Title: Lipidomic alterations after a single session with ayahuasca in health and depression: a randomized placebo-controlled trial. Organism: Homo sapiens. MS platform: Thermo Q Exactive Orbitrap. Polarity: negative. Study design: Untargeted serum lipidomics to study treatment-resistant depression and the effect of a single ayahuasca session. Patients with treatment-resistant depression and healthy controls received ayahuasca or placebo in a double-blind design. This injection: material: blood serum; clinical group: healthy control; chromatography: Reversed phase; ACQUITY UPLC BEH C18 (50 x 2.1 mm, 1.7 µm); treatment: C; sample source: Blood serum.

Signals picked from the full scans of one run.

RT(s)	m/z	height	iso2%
204	114.936	6.9e4	-
204	357.192	6.7e4	-
205	394.981	3.9e5	34
205	285.026	3.5e5	-
205	379.004	3.3e5	-
205	343.037	3.3e5	-
205	318.995	3.1e5	-
205	441.018	3.0e5	-
205	360.977	2.7e5	-
205	400.998	2.6e5	-
205	216.989	2.1e5	-
205	188.898	2.0e5	-
205	264.946	1.9e5	-
205	203.983	1.6e5	-
205	517.004	1.5e5	-
205	157.036	1.4e5	-
205	190.895	1.4e5	-
205	468.837	9.1e4	-
205	197.012	5.8e4	-
206	255.949	3.7e5	15
206	176.981	2.7e5	-
206	408.870	1.7e5	-
206	301.011	1.1e5	-
206	194.982	9.1e4	-
206	414.873	9.1e4	-
206	472.917	7.8e4	-
206	183.005	7.5e4	-
206	178.951	6.9e4	-
206	425.040	5.9e4	-
207	216.994	3.8e5	-
207	217.089	2.0e5	-
207	314.980	1.9e5	-
207	366.994	1.5e5	-
207	222.976	1.2e5	-
207	387.203	7.8e4	-
207	510.918	6.9e4	-
207	217.017	1.9e5	-
207	189.007	1.7e5	-
207	532.981	1.7e5	-
207	476.278	1.6e5	-
207	219.999	1.4e5	-
207	146.960	1.1e5	-
207	136.863	1.0e5	-
207	159.015	8.7e4	-
207	155.108	8.7e4	-
207	136.936	7.4e4	-
207	249.150	7.2e4	-
207	368.903	7.1e4	-
207	337.236	6.6e4	-
208	314.916	2.9e5	-
208	476.985	2.5e5	-
208	268.901	2.5e5	-
208	365.031	2.1e5	-
208	336.952	2.1e5	-
208	201.036	1.6e5	-
208	224.993	1.4e5	-
208	344.039	1.2e5	-
208	316.912	9.8e4	-
208	537.347	8.8e4	-
208	274.962	8.7e4	-
208	309.032	8.2e4	-
208	418.955	8.1e4	-
208	523.021	7.8e4	-
209	287.911	3.3e5	-
209	269.013	2.0e5	-
209	203.991	1.9e5	-
209	189.979	7.9e4	-
209	225.113	7.5e4	-
209	452.294	7.2e4	-
210	366.886	3.1e5	-
210	188.011	1.3e5	-
210	206.980	9.2e4	-
210	358.951	7.7e4	-
210	123.056	7.7e4	-
210	271.228	7.3e4	-
210	272.923	6.4e4	-
210	125.900	1.3e5	-
210	448.846	8.5e4	-
210	145.087	6.9e4	-
210	375.166	6.1e4	-
211	390.914	2.8e5	-
211	194.956	2.5e5	-
211	141.062	1.3e5	-
211	406.936	1.0e5	-
211	318.037	7.5e4	-
212	373.898	2.8e5	-
212	209.934	2.2e5	-
212	314.873	7.1e4	-
212	257.103	6.1e4	-
213	243.160	7.3e4	-
213	265.148	7.0e4	-
213	467.312	2.1e5	-
213	125.900	1.4e5	-
213	146.960	9.4e4	-
213	444.864	8.9e4	-
213	376.997	7.0e4	-
213	339.290	6.5e4	-
213	225.149	6.4e4	-
213	345.155	6.2e4	-
214	217.012	3.5e5	-
215	217.086	1.6e5	-
215	194.928	1.2e5	-
215	392.893	9.3e4	-
215	188.972	9.1e4	-
215	253.145	7.3e4	-
215	353.929	6.3e4	-
215	218.043	6.0e4	-
215	451.875	1.1e5	-
215	240.945	8.0e4	-
215	195.103	6.8e4	-
215	231.087	6.2e4	-
216	254.907	6.6e4	-
216	519.280	6.6e4	-
216	334.993	6.5e4	-
216	155.108	6.1e4	-
217	334.897	2.7e5	-
217	289.909	1.6e5	-
217	169.017	8.0e4	-
217	352.857	6.2e4	-
218	188.005	7.2e4	-
218	154.015	7.1e4	-
218	389.182	6.1e4	-
218	149.009	6.0e4	-
218	305.249	1.5e5	-
218	508.813	8.9e4	-
218	654.808	6.9e4	-
218	371.208	6.0e4	-
218	114.936	5.9e4	-
220	393.904	2.0e5	-
220	216.917	1.6e5	-
220	140.972	1.2e5	-
221	146.960	1.2e5	-
221	201.015	9.7e4	-
221	364.928	9.6e4	-
221	146.961	7.8e4	-
221	172.950	6.7e4	-
221	217.090	1.5e5	-
221	139.023	8.6e4	-
221	125.043	8.4e4	-
221	303.182	7.8e4	-
221	131.035	5.9e4	-
221	418.968	5.9e4	-
222	229.108	6.4e4	-
222	354.926	6.2e4	-
223	424.856	1.4e5	-
223	336.894	1.4e5	-
223	171.066	6.6e4	-
223	470.828	6.0e4	-
224	313.239	5.9e4	-
225	275.026	8.9e4	-
225	122.025	7.2e4	-
226	348.876	2.0e5	-
226	347.878	9.6e4	-
226	452.873	6.6e4	-
226	172.966	6.4e4	-
226	261.134	6.0e4	-
226	543.297	1.3e5	-
226	125.900	8.4e4	-
226	285.207	6.7e4	-
226	214.969	6.0e4	-
226	220.011	6.0e4	-
227	433.955	1.4e5	-
227	194.940	7.5e4	-
227	156.951	6.5e4	-
228	256.919	1.3e5	-
228	172.106	6.8e4	-
228	415.234	6.4e4	-
229	332.884	9.2e4	-
229	357.192	6.2e4	-
229	125.900	1.3e5	-
229	376.944	6.9e4	-
229	534.820	6.6e4	-
229	193.087	6.2e4	-
230	572.805	9.8e4	-
230	376.891	8.7e4	-
230	136.936	6.0e4	-
231	141.063	1.0e5	-
231	331.176	7.3e4	-
231	418.913	6.3e4	-
232	188.972	6.2e4	-
232	157.050	7.1e4	-
233	254.907	7.3e4	-
233	274.880	6.6e4	-
233	301.129	6.3e4	-
234	113.061	9.2e4	-
234	178.978	6.8e4	-
234	375.166	5.9e4	-
235	278.001	2.6e5	-
235	146.918	6.6e4	-
235	259.119	6.2e4	-
235	371.170	6.0e4	-
235	212.929	5.8e4	-
235	155.009	5.9e4	-
236	134.865	1.4e5	-
236	338.240	1.1e5	-
236	495.225	9.0e4	-
236	414.225	7.7e4	-
236	358.950	7.5e4	-
236	111.045	6.6e4	-
237	125.900	9.4e4	-
237	223.798	8.1e4	-
237	367.886	7.0e4	-
237	389.182	6.9e4	-
237	172.950	6.6e4	-
238	141.011	2.3e5	-
238	442.867	1.4e5	-
238	415.233	6.6e4	-
238	175.954	6.0e4	-
238	413.222	2.5e5	-
238	418.967	7.1e4	-
238	223.028	7.1e4	-
238	323.220	5.8e4	-
239	127.077	6.6e4	-
239	426.853	6.0e4	-
240	141.012	2.4e5	-
240	435.861	9.2e4	-
241	512.838	9.0e4	-
241	334.993	6.6e4	-
241	396.876	6.2e4	-
241	125.900	8.9e4	-
241	142.910	8.5e4	-
241	116.080	7.1e4	-
241	179.071	6.1e4	-
242	494.828	9.0e4	-
242	318.037	7.5e4	-
242	414.873	7.1e4	-
242	216.986	6.4e4	-
242	136.936	6.3e4	-
242	354.908	6.1e4	-
242	300.912	6.1e4	-
242	167.071	6.0e4	-
242	257.103	5.8e4	-
243	295.920	1.9e5	-
243	146.972	1.4e5	-
243	141.026	5.9e4	-
243	457.998	6.5e4	-
244	375.202	7.2e4	-
245	385.970	1.4e5	-
245	113.025	6.1e4	-
246	141.011	2.3e5	-
246	274.879	6.0e4	-
246	493.339	7.8e4	-
246	403.197	6.1e4	-
247	298.247	6.0e4	-
248	470.262	5.8e4	-
249	161.046	7.5e4	-
249	600.331	7.1e4	-
249	116.080	5.9e4	-
249	127.897	5.9e4	-
249	357.192	5.8e4	-
249	256.958	7.1e4	-
249	194.940	7.1e4	-
249	361.187	6.0e4	-
250	257.176	5.9e4	-
251	216.989	1.2e5	-
251	294.942	6.8e4	-
251	165.019	5.8e4	-
252	139.023	8.6e4	-
252	387.202	6.7e4	-
254	274.962	6.8e4	-
255	130.992	1.4e5	-
255	125.900	1.0e5	-
255	146.960	1.2e5	-
255	146.961	9.6e4	-
255	169.936	8.4e4	-
255	117.056	8.3e4	-
255	436.858	6.6e4	-
255	223.028	6.3e4	-
256	172.106	7.0e4	-
257	327.254	5.8e4	-
257	141.061	1.4e5	-
257	301.166	8.1e4	-
257	306.027	6.9e4	-
257	129.019	6.8e4	-
257	415.234	6.1e4	-
257	405.213	5.8e4	-
258	141.011	2.7e5	-
258	141.024	1.0e5	-
258	172.950	6.4e4	-
258	301.129	6.4e4	-
259	229.108	7.2e4	-
259	240.946	6.3e4	-
259	305.161	6.2e4	-
260	213.077	6.7e4	-
260	478.934	6.6e4	-
260	343.176	6.5e4	-
260	428.915	6.3e4	-
260	299.186	5.9e4	-
261	215.165	6.2e4	-
262	125.900	9.8e4	-
262	183.005	7.5e4	-
262	285.207	7.2e4	-
262	156.951	6.5e4	-
262	255.124	6.1e4	-
262	183.033	5.8e4	-
263	307.993	2.2e5	-
263	331.264	1.3e5	-
263	173.045	7.2e4	-
263	217.089	1.1e5	-
263	331.176	7.4e4	-
264	419.283	1.4e5	-
264	445.255	1.3e5	-
264	131.061	8.4e4	-
264	567.225	8.3e4	-
264	687.542	8.2e4	-
264	349.236	6.5e4	-
264	298.247	6.5e4	-
264	314.873	6.1e4	-
265	452.278	1.3e5	-
265	455.214	1.1e5	-
265	423.260	8.1e4	-
265	415.234	7.4e4	-
265	449.276	7.4e4	-
265	189.007	7.2e4	-
265	301.078	6.8e4	-
266	521.239	1.4e5	-
266	318.037	8.2e4	-
266	300.263	7.2e4	-
266	327.254	8.1e4	-
266	303.145	6.7e4	-
266	343.037	6.3e4	-
267	141.026	8.3e4	-
267	137.061	7.5e4	-
268	300.912	7.8e4	-
268	171.066	7.6e4	-
268	113.024	6.8e4	-
269	145.087	9.5e4	-
269	251.148	8.3e4	-
269	298.156	7.0e4	-
269	217.108	6.9e4	-
269	258.916	5.9e4	-
269	194.940	7.9e4	-
270	142.012	9.2e4	-
270	356.977	7.2e4	-
270	508.813	6.8e4	-
271	141.011	2.5e5	-
271	146.960	1.1e5	-
271	219.999	7.3e4	-
271	123.056	7.4e4	-
271	375.166	6.6e4	-
271	301.129	6.4e4	-
271	216.986	6.0e4	-
272	491.246	7.6e4	-
273	418.913	8.4e4	-
273	142.910	6.0e4	-
274	122.025	6.4e4	-
274	472.917	5.8e4	-
274	223.028	5.8e4	-
274	297.280	6.0e4	-
275	141.063	1.0e5	-
275	431.228	7.6e4	-
275	153.092	7.0e4	-
275	139.007	6.5e4	-
275	547.311	6.3e4	-
275	371.171	5.9e4	-
276	217.012	2.4e5	-
276	165.041	8.1e4	-
276	249.150	6.6e4	-
277	147.963	1.5e5	-
277	167.071	6.5e4	-
277	189.980	5.9e4	-
277	165.019	6.1e4	-
278	478.294	9.8e4	-
279	363.252	7.9e4	-
279	624.236	6.5e4	-
279	403.197	5.9e4	-
280	140.972	1.2e5	-
280	614.984	8.7e4	-
280	146.960	1.2e5	-
280	376.892	6.9e4	-
280	413.291	6.7e4	-
280	457.998	6.4e4	-
280	353.929	5.9e4	-
281	217.090	8.0e4	-
281	410.162	7.1e4	-
281	156.951	6.4e4	-
281	406.936	6.3e4	-
281	376.944	6.2e4	-
282	141.011	2.6e5	-
282	271.119	9.7e4	-
282	293.945	5.8e4	-
283	225.113	7.6e4	-
283	283.192	7.5e4	-
283	229.144	7.7e4	-
283	490.250	7.3e4	-
283	122.025	6.5e4	-
283	301.166	6.4e4	-
284	428.915	6.9e4	-
284	116.080	6.8e4	-
285	125.900	9.2e4	-
285	550.839	7.6e4	-
285	213.114	7.3e4	-
286	217.089	1.2e5	-
286	301.078	7.0e4	-
286	147.013	6.6e4	-
286	407.265	6.0e4	-
286	214.190	6.2e4	-
287	216.915	9.2e4	-
288	307.264	1.6e5	-
288	216.989	1.0e5	-
